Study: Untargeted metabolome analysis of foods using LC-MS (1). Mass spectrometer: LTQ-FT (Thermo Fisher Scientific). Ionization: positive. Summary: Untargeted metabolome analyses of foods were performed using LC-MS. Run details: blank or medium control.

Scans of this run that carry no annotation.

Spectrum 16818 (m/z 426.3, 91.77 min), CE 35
127.9 3 / 190.2 4 / 209.2 13 / 211.1 3 / 221.3 9 / 259.2 5 / 261.2 17 / 265.1 10 / 276.2 3 / 281.1 12 / 297.0 5 / 300.0 7 / 315.5 11 / 324.4 11 / 335.0 8 / 336.2 6 / 337.4 7 / 339.5 20 / 356.3 9 / 357.5 7 / 359.3 10 / 368.8 8 / 380.6 7 / 382.5 12 / 385.3 29 / 390.3 59 / 391.0 15 / 395.1 25 / 396.2 24 / 408.2 100 / 409.1 31 / 409.8 7

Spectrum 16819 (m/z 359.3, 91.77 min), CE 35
135.2 3 / 233.4 4 / 247.3 7 / 251.3 24 / 265.2 11 / 341.2 100

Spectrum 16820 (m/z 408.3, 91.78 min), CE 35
125.0 23 / 169.1 23 / 183.1 100 / 187.3 15 / 211.4 25 / 232.3 63 / 244.7 19 / 259.2 45 / 271.2 16 / 284.8 67 / 286.7 88 / 293.1 35 / 308.3 23 / 316.2 49 / 339.1 44 / 348.3 46 / 349.5 38 / 355.2 42 / 356.9 38 / 364.5 19 / 389.9 72 / 391.4 91

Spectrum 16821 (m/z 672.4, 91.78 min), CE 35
265.6 3 / 373.4 12 / 444.8 4 / 507.5 8 / 549.3 21 / 551.1 18 / 585.9 5 / 628.3 11 / 653.5 4 / 655.1 100 / 655.8 16

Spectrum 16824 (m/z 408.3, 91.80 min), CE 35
149.0 13 / 160.9 52 / 183.1 66 / 185.0 100 / 191.3 28 / 233.3 21 / 287.1 15 / 291.1 41 / 292.1 13 / 296.0 13 / 297.5 26 / 309.4 83 / 313.2 23 / 332.5 31 / 343.0 16 / 348.4 20 / 357.3 88 / 377.0 78 / 390.2 62 / 390.9 18

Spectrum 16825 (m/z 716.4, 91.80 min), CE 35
375.4 3 / 424.7 9 / 463.4 6 / 489.2 2 / 514.5 2 / 593.6 3 / 667.7 5 / 697.3 4 / 699.2 100

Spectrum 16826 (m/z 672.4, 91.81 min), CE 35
326.9 4 / 373.1 9 / 389.3 2 / 417.1 10 / 445.3 3 / 551.2 23 / 601.9 5 / 611.5 5 / 637.3 3 / 642.4 3 / 653.8 16 / 655.2 100

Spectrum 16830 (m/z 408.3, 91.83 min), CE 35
191.0 46 / 245.3 11 / 250.3 11 / 269.2 4 / 284.2 6 / 293.0 26 / 320.3 11 / 339.5 17 / 341.1 2 / 357.1 8 / 358.9 13 / 367.2 19 / 372.4 17 / 390.2 100 / 391.0 31

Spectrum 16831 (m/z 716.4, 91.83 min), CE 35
309.1 18 / 368.5 10 / 407.4 7 / 567.3 3 / 583.5 5 / 595.2 9 / 599.5 2 / 671.6 19 / 684.7 4 / 699.3 100

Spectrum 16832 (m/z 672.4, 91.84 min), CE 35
311.3 2 / 373.3 3 / 401.6 2 / 403.2 5 / 447.4 4 / 550.7 3 / 611.2 6 / 633.4 5 / 653.7 11 / 655.2 100

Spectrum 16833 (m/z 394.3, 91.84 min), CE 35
204.3 23 / 205.8 31 / 207.8 70 / 296.7 80 / 327.3 58 / 350.3 100 / 376.5 56 / 377.2 42

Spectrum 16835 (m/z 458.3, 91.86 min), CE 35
147.1 5 / 161.0 15 / 261.3 16 / 280.9 4 / 398.6 11 / 408.0 6 / 423.0 19 / 427.6 4 / 440.0 100

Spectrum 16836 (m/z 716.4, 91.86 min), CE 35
263.1 4 / 353.2 3 / 373.1 4 / 397.2 2 / 399.3 3 / 417.4 4 / 566.0 2 / 577.2 3 / 593.2 3 / 595.3 6 / 605.0 10 / 679.8 10 / 698.8 30 / 699.4 100

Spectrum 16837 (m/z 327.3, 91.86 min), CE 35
142.9 2 / 144.0 3 / 170.1 2 / 186.2 3 / 213.3 3 / 214.1 3 / 228.1 3 / 241.3 3 / 248.5 3 / 250.2 9 / 279.2 13 / 282.3 6 / 292.1 2 / 293.7 9 / 297.2 27 / 310.3 100 / 311.4 24

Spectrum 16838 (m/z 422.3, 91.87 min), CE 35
123.3 9 / 125.1 10 / 161.2 14 / 179.4 22 / 183.4 10 / 185.0 25 / 201.2 22 / 201.9 12 / 207.1 10 / 215.4 10 / 227.0 10 / 231.0 21 / 237.1 24 / 243.1 7 / 261.2 21 / 265.2 18 / 269.1 12 / 275.3 8 / 279.2 22 / 281.3 31 / 283.5 17 / 297.4 10 / 337.4 30 / 338.7 26 / 341.3 14 / 355.4 19 / 357.4 20 / 365.3 9 / 369.4 39 / 373.1 32 / 375.3 15 / 377.3 9 / 386.6 53 / 404.0 43 / 405.0 100 / 405.7 8

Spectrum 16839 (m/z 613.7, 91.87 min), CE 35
473.4 100 / 479.1 29 / 498.1 39 / 569.0 21 / 577.0 93 / 595.8 28

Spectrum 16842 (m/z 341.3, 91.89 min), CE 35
109.3 3 / 139.0 4 / 161.0 4 / 163.3 3 / 175.2 20 / 189.7 3 / 193.3 4 / 203.0 7 / 209.2 7 / 258.9 5 / 269.5 7 / 294.3 8 / 297.1 5 / 301.2 12 / 314.8 2 / 325.3 100 / 326.1 15

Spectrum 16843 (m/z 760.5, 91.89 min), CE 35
221.1 5 / 235.1 2 / 253.1 4 / 259.8 3 / 269.2 5 / 309.0 5 / 355.6 9 / 357.3 20 / 415.3 7 / 460.3 3 / 550.1 8 / 551.4 5 / 639.4 20 / 697.0 4 / 699.6 11 / 724.7 5 / 743.3 100 / 760.2 8

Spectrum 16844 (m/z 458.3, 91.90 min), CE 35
127.0 26 / 134.9 10 / 166.8 17 / 189.2 16 / 205.2 18 / 310.3 31 / 322.9 20 / 409.2 16 / 409.9 25 / 422.5 13 / 440.2 100

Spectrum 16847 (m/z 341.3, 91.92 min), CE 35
113.2 2 / 169.0 3 / 173.0 5 / 183.0 4 / 197.3 3 / 211.3 6 / 216.8 2 / 323.3 100 / 324.6 3

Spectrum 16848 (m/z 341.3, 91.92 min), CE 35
111.1 3 / 123.0 3 / 131.1 3 / 151.0 4 / 175.3 5 / 181.2 5 / 269.3 3 / 283.3 3 / 301.2 6 / 325.3 100

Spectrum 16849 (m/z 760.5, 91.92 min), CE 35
339.4 23 / 368.7 12 / 385.2 12 / 418.0 12 / 555.6 4 / 639.3 42 / 743.4 100

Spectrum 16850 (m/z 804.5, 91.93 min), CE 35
235.2 9 / 372.8 56 / 637.6 8 / 683.5 8 / 787.4 100

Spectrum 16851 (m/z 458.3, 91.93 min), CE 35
136.9 50 / 138.0 29 / 269.2 27 / 283.6 44 / 409.7 16 / 414.2 59 / 427.3 100 / 441.1 75

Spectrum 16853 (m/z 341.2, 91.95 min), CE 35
117.0 4 / 121.0 4 / 142.9 4 / 156.8 6 / 159.1 2 / 169.0 8 / 173.0 6 / 187.2 2 / 197.2 2 / 199.3 3 / 209.3 3 / 211.2 4 / 223.5 4 / 227.1 4 / 247.2 5 / 296.2 3 / 299.3 6 / 305.4 9 / 323.4 100

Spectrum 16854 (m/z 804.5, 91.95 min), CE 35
262.8 36 / 309.2 7 / 344.4 14 / 353.2 17 / 463.1 7 / 535.6 10 / 683.5 52 / 743.4 13 / 787.1 100

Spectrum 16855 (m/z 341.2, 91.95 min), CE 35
119.0 2 / 123.2 3 / 164.8 5 / 174.7 3 / 193.1 3 / 240.5 2 / 266.4 2 / 301.3 7 / 307.3 9 / 311.5 2 / 325.3 100

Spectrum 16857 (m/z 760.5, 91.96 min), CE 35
225.1 3 / 249.2 3 / 327.4 3 / 440.0 5 / 479.1 9 / 516.8 3 / 531.4 4 / 535.2 4 / 598.1 5 / 639.8 6 / 684.8 6 / 699.6 10 / 724.8 5 / 728.0 22 / 743.3 100 / 760.6 12

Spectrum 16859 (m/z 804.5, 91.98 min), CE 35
373.4 43 / 654.5 39 / 736.7 26 / 787.5 100

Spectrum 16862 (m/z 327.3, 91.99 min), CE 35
111.0 6 / 130.2 10 / 144.4 6 / 145.1 8 / 157.2 10 / 197.1 5 / 200.0 4 / 215.1 4 / 226.4 4 / 228.2 7 / 279.4 16 / 282.5 11 / 292.6 25 / 297.0 2 / 310.3 100 / 311.3 13

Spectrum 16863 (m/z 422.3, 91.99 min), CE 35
171.4 35 / 227.3 33 / 245.2 15 / 259.3 51 / 261.3 23 / 265.2 19 / 279.3 49 / 300.9 16 / 323.9 9 / 329.2 64 / 336.8 41 / 337.6 77 / 339.4 17 / 357.3 35 / 359.7 40 / 369.1 60 / 386.6 50 / 387.3 44 / 395.3 26 / 404.0 80 / 405.2 100

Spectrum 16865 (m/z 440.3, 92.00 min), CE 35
145.2 8 / 178.2 5 / 191.9 7 / 199.0 9 / 222.9 8 / 232.4 10 / 241.1 14 / 311.4 6 / 347.8 10 / 353.2 27 / 356.3 21 / 371.5 18 / 387.1 47 / 391.0 6 / 404.2 15 / 405.2 100 / 405.9 8 / 422.2 64

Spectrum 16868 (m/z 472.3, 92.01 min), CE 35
144.7 29 / 173.1 100 / 199.1 10 / 214.0 57 / 298.7 40 / 315.4 38 / 340.4 29 / 371.4 21 / 376.1 23 / 388.9 11 / 395.4 28 / 396.9 38 / 401.3 24 / 405.3 22 / 412.7 23 / 423.4 25 / 426.0 12 / 431.2 62 / 436.5 50 / 441.4 23 / 454.5 70

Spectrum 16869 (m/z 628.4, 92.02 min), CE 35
329.4 7 / 373.2 4 / 417.1 3 / 418.9 2 / 488.4 7 / 534.9 6 / 547.6 5 / 573.3 2 / 574.9 6 / 581.3 4 / 584.4 7 / 611.3 100 / 625.9 9

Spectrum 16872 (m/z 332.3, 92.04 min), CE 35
99.1 51 / 153.2 59 / 155.2 20 / 238.3 100 / 239.5 96 / 241.2 28 / 261.3 74 / 279.3 76 / 313.8 36 / 314.6 23

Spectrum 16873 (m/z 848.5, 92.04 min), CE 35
277.4 19 / 434.4 19 / 460.9 9 / 535.7 11 / 683.5 10 / 727.3 8 / 830.4 3 / 831.3 100

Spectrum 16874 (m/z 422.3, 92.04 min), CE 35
145.0 56 / 189.0 66 / 205.4 35 / 207.0 23 / 211.2 22 / 237.3 51 / 239.1 23 / 241.2 20 / 261.4 24 / 265.2 42 / 277.3 43 / 309.2 43 / 310.8 45 / 327.2 15 / 328.7 35 / 335.0 91 / 337.4 17 / 369.2 29 / 394.2 48 / 403.9 100 / 405.3 38

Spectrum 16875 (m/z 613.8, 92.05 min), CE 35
248.2 33 / 265.0 8 / 305.4 43 / 341.3 28 / 373.1 27 / 443.2 43 / 455.5 21 / 488.9 16 / 496.8 11 / 538.5 16 / 551.0 36 / 595.1 100 / 596.3 27

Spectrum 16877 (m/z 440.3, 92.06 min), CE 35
192.7 14 / 197.4 9 / 211.4 12 / 229.0 19 / 234.3 11 / 245.3 8 / 265.5 21 / 281.2 20 / 293.0 9 / 311.0 12 / 326.5 12 / 328.2 5 / 339.4 9 / 341.3 12 / 369.4 21 / 378.4 10 / 385.8 13 / 387.1 25 / 391.2 21 / 394.5 21 / 395.6 16 / 404.8 16 / 406.1 10 / 421.5 70 / 422.4 100 / 424.3 7

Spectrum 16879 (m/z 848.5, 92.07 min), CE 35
359.2 11 / 373.3 38 / 417.3 16 / 593.7 8 / 603.1 8 / 637.4 59 / 681.3 35 / 768.8 6 / 831.3 100
